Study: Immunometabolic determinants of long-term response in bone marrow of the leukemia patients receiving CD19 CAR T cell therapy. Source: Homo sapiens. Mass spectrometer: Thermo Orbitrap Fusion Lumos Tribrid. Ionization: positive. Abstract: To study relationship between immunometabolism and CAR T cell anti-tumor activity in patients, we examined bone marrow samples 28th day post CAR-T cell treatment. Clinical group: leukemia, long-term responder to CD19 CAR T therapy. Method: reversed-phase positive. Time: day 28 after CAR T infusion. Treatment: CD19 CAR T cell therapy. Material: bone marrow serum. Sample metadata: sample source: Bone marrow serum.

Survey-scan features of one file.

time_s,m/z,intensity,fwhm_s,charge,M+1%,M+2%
662,431.3520,2.9e6,6,1,30,-
662,353.1571,2.5e6,7,-,-,-
662,477.3552,2.0e6,3,-,-,-
662,379.1916,2.0e6,4,-,-,-
662,577.1592,1.8e6,8,-,-,-
662,278.1387,1.7e6,30,-,-,-
662,517.3871,1.7e6,6,-,-,-
662,434.2748,1.7e6,4,-,-,-
662,536.1328,1.6e6,4,-,-,-
662,487.3397,1.4e6,6,-,-,-
662,441.2095,1.0e6,12,-,-,-
662,781.7403,9.7e5,14,-,-,-
662,497.2727,9.7e5,10,-,-,-
662,557.3818,8.5e5,5,-,-,-
662,386.2537,8.3e5,30,-,-,-
662,788.6164,8.2e5,7,-,-,-
662,367.1365,8.1e5,3,-,-,-
662,430.2436,7.9e5,22,-,-,-
662,297.1314,7.9e5,5,-,-,-
662,381.1518,7.8e5,9,-,-,-
662,427.1944,7.7e5,8,-,-,-
662,325.1629,7.1e5,16,-,-,-
662,773.5504,7.0e5,19,-,-,-
662,495.2200,6.7e5,4,-,-,-
662,385.1835,6.4e5,11,-,-,-
662,159.1168,5.9e5,26,-,-,-
662,451.2308,5.8e5,6,-,-,-
663,509.3812,2.4e6,4,-,-,-
663,411.1993,1.8e6,7,-,-,-
663,395.2047,1.7e6,8,-,-,-
663,425.2149,1.6e6,7,-,-,-
663,397.1834,1.5e6,9,-,-,-
663,112.5196,1.4e6,9,-,-,-
663,672.5263,1.4e6,5,-,-,-
663,309.1312,1.4e6,16,-,-,-
663,409.1834,1.1e6,7,-,-,-
663,341.1950,1.1e6,10,-,-,-
663,437.2148,1.0e6,15,-,-,-
663,379.1731,9.9e5,7,-,-,-
663,467.2253,9.9e5,16,-,-,-
663,523.2899,7.6e5,9,-,-,-
663,413.1786,7.4e5,6,-,-,-
663,425.2521,7.2e5,12,-,-,-
663,453.2461,6.9e5,13,-,-,-
663,525.2665,5.9e5,4,-,-,-
663,311.1102,5.8e5,5,-,-,-
663,367.1727,1.9e6,7,-,-,-
663,716.5515,7.7e5,5,-,-,-
663,101.0110,6.8e5,9,-,-,-
663,495.4040,5.8e5,9,-,-,-
664,628.4993,2.4e6,3,-,-,-
664,691.5273,2.3e6,5,-,-,-
664,453.3342,1.1e6,6,-,-,-
664,439.3786,8.5e5,3,-,-,-
664,279.1203,6.6e5,5,-,-,-
664,509.2358,6.5e5,3,-,-,-
665,584.4731,2.5e6,5,1,42,-
665,514.2410,2.4e6,2,-,-,-
665,461.3606,1.2e6,12,-,-,-
665,184.0734,9.5e5,21,-,-,-
665,810.6003,8.0e5,8,-,-,-
665,673.5292,7.1e5,3,-,-,-
665,433.2089,5.9e5,3,-,-,-
665,480.2495,4.6e6,3,-,-,-
665,718.4793,4.0e6,3,1,47,-
665,380.2571,3.4e6,3,2,52,-
665,372.7513,2.1e6,2,-,-,-
665,361.2423,1.8e6,5,-,-,-
665,825.5819,1.8e6,44,1,60,-
665,553.3413,1.8e6,3,-,-,-
665,537.8903,1.6e6,3,-,-,-
665,396.2185,8.9e5,3,-,-,-
665,586.3937,8.5e5,3,-,-,-
666,174.9568,4.5e6,3,-,-,-
666,239.2371,4.2e6,4,1,14,-
666,683.5432,4.1e6,3,1,38,-
666,456.2873,3.5e6,3,2,54,-
666,429.2286,3.2e6,4,1,24,-
666,689.5212,3.0e6,3,-,-,-
666,348.3107,2.9e6,2,-,-,-
666,596.3491,2.2e6,3,1,49,-
666,455.7878,2.0e6,4,-,-,-
666,479.2510,2.0e6,3,-,-,-
666,581.3839,1.9e6,3,2,83,-
666,595.3501,1.8e6,5,-,-,-
666,379.7574,1.7e6,3,-,-,-
666,717.4808,1.6e6,3,-,-,-
666,594.3908,1.6e6,3,-,-,-
666,738.5252,1.5e6,2,2,58,-
666,408.7158,1.4e6,3,2,78,-
666,358.2442,1.3e6,3,-,-,-
666,428.2303,1.2e6,4,-,-,-
666,467.2793,1.1e6,5,-,-,-
666,216.9813,1.1e6,2,-,-,-
666,214.6188,1.1e6,6,-,-,-
666,607.4104,1.0e6,2,2,91,-
666,257.2475,9.7e5,3,-,-,-
666,703.5753,9.0e5,7,-,-,-
666,592.8844,8.8e5,5,-,-,-
666,406.2122,8.8e5,2,-,-,-
666,423.1810,8.3e5,2,-,-,-
666,223.6245,7.8e5,3,-,-,-
666,534.1336,7.6e5,3,-,-,-
666,572.8844,7.5e5,3,-,-,-
666,232.0254,7.4e5,3,-,-,-
666,403.3570,6.3e5,5,-,-,-
666,505.2829,6.3e5,2,-,-,-
666,190.0009,4.7e6,5,-,-,-
666,442.2715,3.4e6,3,2,70,-
666,178.2872,3.3e6,5,-,-,-
666,177.9518,3.1e6,3,-,-,-
666,504.2648,3.0e6,5,1,47,-
666,503.2667,2.2e6,2,-,-,-
666,285.9089,2.0e6,6,-,-,-
666,255.6454,2.0e6,4,-,-,-
666,478.3292,2.0e6,3,-,-,-
666,191.9963,1.9e6,5,-,-,-
666,593.3842,1.8e6,3,2,71,-
666,441.7717,1.7e6,3,-,-,-
666,573.3851,1.6e6,2,2,99,-
666,176.9530,1.6e6,3,-,-,-
666,224.1232,1.4e6,3,-,-,-
666,467.7795,1.2e6,2,-,-,-
666,256.1451,1.1e6,5,-,-,-
666,244.1375,1.1e6,3,-,-,-
666,545.2915,1.1e6,4,-,-,-
666,480.4256,9.5e5,9,-,-,-
666,570.3326,9.4e5,4,-,-,-
666,256.6434,9.4e5,3,-,-,-
666,513.3548,8.7e5,2,-,-,-
666,524.4518,8.5e5,4,-,-,-
666,195.9777,7.4e5,3,-,-,-
666,223.9884,6.1e5,10,-,-,-
666,477.2499,5.9e5,2,-,-,-
666,158.9725,5.6e5,4,-,-,-
667,282.2791,3.5e6,4,-,-,-
667,824.5776,3.5e6,77,-,-,-
667,522.5972,1.6e6,3,-,-,-
667,457.3501,1.3e6,5,-,-,-
667,533.1349,7.5e5,3,-,-,-
667,452.3946,2.5e6,7,1,27,-
668,140.9957,3.9e6,80,-,-,-
668,535.3970,3.8e6,3,-,-,-
668,496.4208,2.7e6,6,1,36,-
668,540.4469,2.5e6,6,-,-,-
668,142.9912,1.8e6,40,-,-,-
668,501.3943,1.1e6,7,-,-,-
668,541.3862,9.8e5,4,-,-,-
668,523.3245,9.4e5,6,-,-,-
668,436.3996,9.2e5,7,-,-,-
668,736.5116,8.0e5,8,-,-,-
668,114.0913,7.8e5,32,-,-,-
668,481.2407,7.4e5,5,-,-,-
668,325.2012,6.8e5,2,-,-,-
668,394.3529,6.6e5,5,-,-,-
669,408.3685,1.5e6,7,-,-,-
669,354.3366,1.2e6,2,-,-,-
669,484.4359,1.2e6,8,-,-,-
669,364.3422,8.1e5,13,-,-,-
669,546.4002,7.0e5,4,-,-,-
669,376.3185,6.9e5,3,-,-,-
669,227.1279,5.8e5,5,-,-,-
669,122.0964,4.4e6,4,-,-,-
669,178.2900,3.6e6,3,-,-,-
669,101.0110,8.5e5,11,-,-,-
669,350.2176,6.8e5,4,-,-,-
669,478.2646,6.6e5,4,-,-,-
670,372.2518,1.1e6,9,-,-,-
670,363.1821,8.6e5,2,-,-,-
670,582.2070,1.9e6,3,-,-,-
670,223.0638,1.9e6,2,-,-,-
670,248.0590,1.7e6,3,-,-,-
670,373.2520,1.4e6,3,-,-,-
670,537.1498,1.3e6,2,-,-,-
670,584.2063,8.8e5,2,-,-,-
670,114.0165,7.5e5,6,-,-,-
670,363.2208,5.9e5,10,-,-,-
671,227.6269,3.7e6,4,-,-,-
671,265.2526,3.5e6,3,-,-,-
671,228.1261,2.7e6,3,2,46,-
671,379.2823,2.4e6,4,-,-,-
671,414.2179,2.2e6,3,-,-,-
671,338.1574,2.0e6,6,-,-,-
671,563.4058,1.7e6,2,-,-,-
671,613.4435,1.6e6,3,-,-,-
671,339.2893,1.5e6,4,-,-,-
671,195.1226,1.4e6,31,-,-,-
671,413.2184,1.3e6,4,-,-,-
671,562.1480,1.2e6,3,-,-,-
671,188.9786,8.8e5,37,-,-,-
671,465.3556,8.4e5,3,-,-,-
671,739.5176,8.3e5,7,-,-,-
671,559.3966,8.0e5,5,-,-,-
671,357.2999,7.6e5,2,-,-,-
671,512.4316,6.6e5,9,-,-,-
672,126.1025,3.1e6,5,-,-,-
672,110.0712,1.5e6,5,-,-,-
672,537.4137,1.4e6,4,-,-,-
672,396.1993,1.4e6,6,-,-,-
672,253.1046,1.2e6,8,-,-,-
672,492.3741,1.1e6,6,-,-,-
672,765.5317,6.4e5,6,-,-,-
672,788.6148,6.7e5,3,-,-,-
672,336.3112,5.8e5,7,-,-,-
673,334.9120,1.1e6,13,-,-,-
673,810.6001,8.6e5,7,-,-,-
673,514.2410,4.6e6,3,1,38,-
673,143.9590,2.5e6,44,-,-,-
673,535.2523,1.8e6,3,-,-,-
673,447.3465,1.4e6,3,-,-,-
673,139.1118,8.1e5,62,-,-,-
673,163.1117,7.9e5,23,-,-,-
674,503.4095,3.9e6,3,1,25,-
674,116.9619,3.7e6,12,-,-,-
674,539.4304,2.8e6,3,-,-,-
674,596.3491,2.5e6,3,1,42,-
674,137.0961,1.6e6,32,-,-,-
674,391.3573,1.3e6,3,-,-,-
674,145.9544,1.0e6,45,-,-,-
674,556.4573,1.5e6,4,-,-,-
674,272.1494,9.8e5,31,-,-,-
674,292.8876,6.6e5,6,-,-,-
674,739.3155,6.3e5,5,-,-,-
674,211.1329,5.6e5,8,-,-,-
675,226.1804,2.3e6,3,-,-,-
675,209.1536,1.3e6,4,-,-,-
675,565.3713,1.2e6,3,-,-,-
675,193.1223,8.0e5,53,-,-,-
675,191.1431,7.7e5,7,-,-,-
675,173.1326,7.5e5,6,-,-,-
675,269.1382,6.9e5,19,-,-,-
676,491.3709,4.0e6,6,-,-,-
676,526.3066,2.4e6,3,1,35,-
676,433.3676,2.1e6,6,1,24,-
676,525.3075,1.7e6,3,-,-,-
676,415.3573,1.4e6,6,-,-,-
676,377.1665,1.4e6,29,-,-,-
676,558.4727,1.1e6,2,-,-,-
676,112.5195,1.0e6,7,-,-,-
676,451.3784,7.9e5,6,-,-,-
676,151.1118,7.4e5,32,-,-,-
676,132.5312,6.9e5,12,-,-,-
676,907.2587,6.5e5,6,-,-,-
676,113.0597,6.2e5,8,-,-,-
676,598.3636,1.4e6,2,-,-,-
676,281.2475,1.1e6,3,-,-,-
676,541.4478,1.1e6,6,-,-,-
676,762.5337,7.4e5,4,-,-,-
676,415.2125,5.7e5,2,-,-,-
677,392.2645,1.1e6,21,-,-,-
677,730.3115,7.5e5,4,-,-,-
677,394.3529,6.9e5,6,-,-,-
677,850.5932,9.8e5,12,-,-,-
677,777.5383,9.7e5,4,-,-,-
677,118.1226,6.6e5,8,-,-,-
677,282.2792,6.3e5,4,-,-,-
678,101.0116,8.9e5,12,-,-,-
678,125.0902,1.1e6,11,-,-,-
679,228.1960,2.8e6,3,-,-,-
679,244.1909,1.4e6,3,-,-,-
679,372.2744,7.8e5,33,-,-,-
679,159.1168,6.3e5,11,-,-,-
679,251.1643,5.8e5,8,-,-,-
679,256.2636,5.7e5,5,-,-,-
679,125.9722,5.7e5,22,-,-,-
679,378.2122,1.7e6,32,-,-,-
679,291.2532,7.4e5,17,-,-,-
679,426.3944,7.2e5,6,-,-,-
679,234.1491,5.8e5,7,-,-,-
680,217.1047,1.3e6,9,-,-,-
680,235.1807,1.2e6,32,-,-,-
680,795.2164,7.9e5,3,-,-,-
680,554.4779,7.3e5,11,-,-,-
680,523.4349,7.2e5,5,-,-,-
680,454.4255,6.5e5,3,-,-,-
681,537.4130,1.3e6,4,-,-,-
681,467.3728,1.0e6,4,-,-,-
681,460.2035,9.1e5,31,-,-,-
681,332.1704,8.5e5,46,-,-,-
681,161.9696,8.4e5,34,-,-,-
681,155.1066,8.0e5,19,-,-,-
681,295.1525,7.0e5,7,-,-,-
681,501.3939,6.0e5,4,-,-,-
681,469.3886,4.6e6,3,-,-,-
681,459.2659,2.7e6,3,-,-,-
681,446.2749,2.2e6,27,1,25,-
681,460.2699,1.5e6,5,-,-,-
681,444.2593,1.2e6,26,-,-,-
681,514.4465,1.1e6,10,-,-,-
681,489.3555,1.1e6,9,-,-,-
681,446.2385,9.9e5,18,-,-,-
681,536.3426,7.3e5,4,-,-,-
681,112.5197,7.1e5,18,-,-,-
681,180.1020,6.6e5,12,-,-,-
681,253.1434,6.4e5,9,-,-,-
681,478.2646,6.4e5,8,-,-,-
682,281.2475,1.8e6,3,-,-,-
682,598.3640,8.7e5,4,-,-,-
682,416.2282,8.6e5,30,-,-,-
682,704.1926,8.0e5,4,-,-,-
682,558.4723,3.8e6,2,1,55,-
682,589.4442,3.2e6,4,1,36,-
682,299.2585,1.9e6,2,-,-,-
682,519.4036,1.8e6,5,-,-,-
682,334.1861,1.7e6,17,-,-,-
682,295.1156,1.7e6,13,-,-,-
682,462.3062,1.6e6,26,-,-,-
682,504.3185,1.6e6,9,-,-,-
682,586.5041,1.5e6,4,-,-,-
682,390.2122,1.4e6,9,-,-,-
682,304.1757,1.4e6,24,-,-,-
682,498.4516,1.3e6,8,-,-,-
682,383.1677,1.3e6,9,-,-,-
682,288.1808,1.2e6,27,-,-,-
682,474.2696,1.2e6,21,-,-,-
682,285.0945,1.1e6,27,-,-,-
682,408.2594,1.1e6,19,-,-,-
682,490.2805,1.1e6,29,-,-,-
682,504.2804,1.1e6,11,-,-,-
682,584.4889,1.1e6,8,-,-,-
682,755.3814,1.0e6,3,-,-,-
682,488.3217,9.5e5,30,-,-,-
682,476.3218,9.4e5,18,-,-,-
682,376.1965,8.9e5,24,-,-,-
682,483.2565,8.9e5,15,-,-,-
682,435.3467,8.6e5,3,-,-,-
682,449.3623,8.4e5,16,-,-,-
682,365.1571,8.4e5,14,-,-,-
682,649.3979,8.1e5,9,-,-,-
682,355.0701,8.0e5,4,-,-,-
682,327.1797,7.9e5,16,-,-,-
682,574.3579,7.7e5,4,-,-,-
682,421.2619,7.6e5,29,-,-,-
682,313.2361,6.9e5,9,-,-,-
682,284.9112,6.9e5,4,-,-,-
682,428.2642,6.7e5,26,-,-,-
682,186.9865,6.6e5,5,-,-,-
682,465.2464,6.5e5,7,-,-,-
682,281.1371,5.7e5,4,-,-,-
682,442.2798,5.7e5,8,-,-,-
683,346.2224,4.6e6,29,-,-,-
683,278.1386,2.1e6,29,-,-,-
683,418.2438,2.1e6,29,-,-,-
683,432.2592,2.1e6,25,1,28,-
683,348.2017,2.0e6,21,-,-,-
683,323.1468,1.8e6,13,-,-,-
683,613.4441,1.5e6,8,-,-,-
683,758.3716,1.4e6,8,-,-,-
683,478.3008,1.3e6,22,-,-,-
683,475.3765,1.3e6,10,-,-,-
683,515.3707,1.3e6,8,-,-,-
683,445.1776,1.2e6,27,-,-,-
683,400.2331,1.1e6,16,-,-,-
683,832.2396,1.1e6,23,-,-,-
683,506.2958,1.0e6,16,-,-,-
683,319.1946,9.1e5,18,-,-,-
683,341.1952,8.5e5,27,-,-,-
683,439.1939,8.5e5,10,-,-,-
683,386.2174,8.4e5,65,-,-,-
683,1224.3398,7.6e5,15,-,-,-
683,297.1697,7.6e5,24,-,-,-
683,381.1521,7.4e5,8,-,-,-
683,128.1070,7.2e5,9,-,-,-
683,430.3163,7.2e5,10,-,-,-
683,279.1204,7.1e5,10,-,-,-
683,420.2230,7.0e5,20,-,-,-
683,578.3536,7.0e5,6,-,-,-
683,472.3272,6.3e5,5,-,-,-
683,364.1967,6.1e5,7,-,-,-
683,152.0706,6.1e5,7,-,-,-
683,333.2103,6.0e5,12,-,-,-
683,403.3572,5.8e5,7,-,-,-
683,388.1969,5.8e5,7,-,-,-
683,575.4667,4.8e6,8,1,41,-
683,610.5039,3.4e6,7,1,41,-
683,593.4774,3.1e6,5,1,44,-
683,638.5352,2.3e6,4,1,37,-
683,557.4565,2.2e6,8,-,-,-
683,381.1885,1.9e6,16,-,-,-
683,392.2280,1.7e6,20,-,-,-
683,448.2541,1.7e6,16,-,-,-
683,474.3061,1.4e6,24,-,-,-
683,314.1964,1.4e6,31,-,-,-
683,330.1911,1.3e6,30,-,-,-
683,444.2957,1.2e6,26,-,-,-
683,506.3320,1.1e6,22,-,-,-
683,492.3167,1.1e6,21,-,-,-
683,311.1472,1.0e6,17,-,-,-
683,650.3978,1.0e6,9,-,-,-
683,323.1846,9.4e5,18,-,-,-
683,297.1315,9.3e5,3,-,-,-
683,481.2409,9.2e5,17,-,-,-
683,267.1590,9.0e5,45,-,-,-
683,325.1260,8.7e5,9,-,-,-
683,472.2904,8.2e5,28,-,-,-
683,451.2308,8.2e5,8,-,-,-
683,147.0804,7.0e5,18,-,-,-
683,177.1275,6.8e5,16,-,-,-
683,497.2359,6.8e5,7,-,-,-
683,522.3268,6.4e5,12,-,-,-
